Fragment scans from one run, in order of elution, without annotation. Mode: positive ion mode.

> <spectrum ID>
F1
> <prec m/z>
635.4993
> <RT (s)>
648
MZ;RelativeIntensity
175.1467;10
421.3400;3
499.2836;2
597.4608;2
617.4885;100
618.4894;54
619.4959;15
635.4998;32
$$$$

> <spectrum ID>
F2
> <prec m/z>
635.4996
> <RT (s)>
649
MZ;RelativeIntensity
119.0847;3
171.1183;2
175.1461;9
326.2941;2
421.2880;2
421.3493;3
439.3570;3
445.3285;2
617.4901;100
618.4940;51
619.4993;10
635.5026;34
$$$$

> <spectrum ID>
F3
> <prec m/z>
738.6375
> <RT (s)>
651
MZ;RelativeIntensity
121.1019;3
135.1175;3
149.1321;4
175.1417;3
189.1607;3
219.1742;5
271.2263;9
272.2279;2
275.1964;2
405.3522;2
423.3597;100
424.3654;34
425.3687;11
736.5931;4
$$$$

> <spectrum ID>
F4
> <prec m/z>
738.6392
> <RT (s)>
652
MZ;RelativeIntensity
123.1140;4
189.1260;3
231.1765;3
233.1902;3
239.0529;10
257.0661;4
257.2217;4
271.2254;7
405.3470;3
423.3624;100
424.3640;33
425.3632;6
459.3445;5
736.5636;4
$$$$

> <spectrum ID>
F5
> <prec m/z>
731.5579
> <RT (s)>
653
MZ;RelativeIntensity
149.0977;3
229.1951;2
253.1755;2
293.2103;5
363.2175;2
419.3216;3
431.3161;3
432.3354;2
443.3511;3
472.3359;2
475.3157;13
476.3145;4
729.5484;2
731.5595;100
$$$$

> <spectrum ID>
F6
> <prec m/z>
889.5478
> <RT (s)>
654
MZ;RelativeIntensity
533.2178;24
534.2203;8
551.2266;7
561.2146;8
562.2086;3
593.2380;100
594.2411;31
595.2471;7
610.2437;7
611.2469;40
612.2491;15
613.2538;5
887.5641;10
889.5510;6
$$$$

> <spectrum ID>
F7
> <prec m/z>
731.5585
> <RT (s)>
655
MZ;RelativeIntensity
149.0882;2
203.1763;2
221.1336;2
229.1915;3
250.1463;2
293.2120;6
294.2134;2
311.2951;8
431.3275;7
475.3147;22
476.3348;3
569.4058;2
728.5823;2
731.5566;100
$$$$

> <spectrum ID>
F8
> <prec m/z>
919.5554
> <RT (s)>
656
MZ;RelativeIntensity
503.2487;15
551.2275;14
552.2327;46
579.2212;15
595.2522;19
607.2612;17
621.2301;51
622.2365;19
639.2458;94
640.2462;61
641.2513;20
832.5443;18
900.5251;15
919.5513;100
$$$$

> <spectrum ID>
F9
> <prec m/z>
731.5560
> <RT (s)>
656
MZ;RelativeIntensity
125.0919;7
165.0945;8
249.1772;7
250.1494;6
253.2119;7
293.2099;31
294.2177;7
311.2936;27
411.3765;7
475.3180;25
476.3103;9
687.5308;9
715.5656;23
731.5541;100
$$$$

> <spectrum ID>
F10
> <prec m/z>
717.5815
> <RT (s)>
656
MZ;RelativeIntensity
95.0813;7
109.1070;8
111.0786;7
179.0679;8
264.2042;11
293.2105;39
294.2118;8
295.2225;33
445.3396;12
446.3451;9
463.3559;7
463.3827;10
715.5696;29
717.5744;100
$$$$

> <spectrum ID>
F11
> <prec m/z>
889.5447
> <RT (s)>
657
MZ;RelativeIntensity
533.2198;26
534.2241;14
551.2219;8
552.2351;5
561.2082;7
593.2380;100
594.2430;43
595.2430;8
610.2513;12
611.2483;50
612.2496;17
885.5432;5
886.5539;8
887.5720;12
$$$$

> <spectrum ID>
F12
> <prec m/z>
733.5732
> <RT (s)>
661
MZ;RelativeIntensity
191.1778;4
205.1935;3
251.2023;5
269.2044;5
293.2078;100
294.2147;19
311.2902;5
321.2052;4
477.3418;4
483.3820;3
715.5642;23
716.5713;10
731.5568;6
733.5722;16
$$$$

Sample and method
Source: Atta texana
MS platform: maXis
Material: fungus garden
Setting: fungus garden layer D
Method: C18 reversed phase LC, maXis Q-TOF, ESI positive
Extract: dichloromethane-methanol (2:1)
Title: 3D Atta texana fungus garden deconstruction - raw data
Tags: Atta texana, Fungus-growing Atta texana
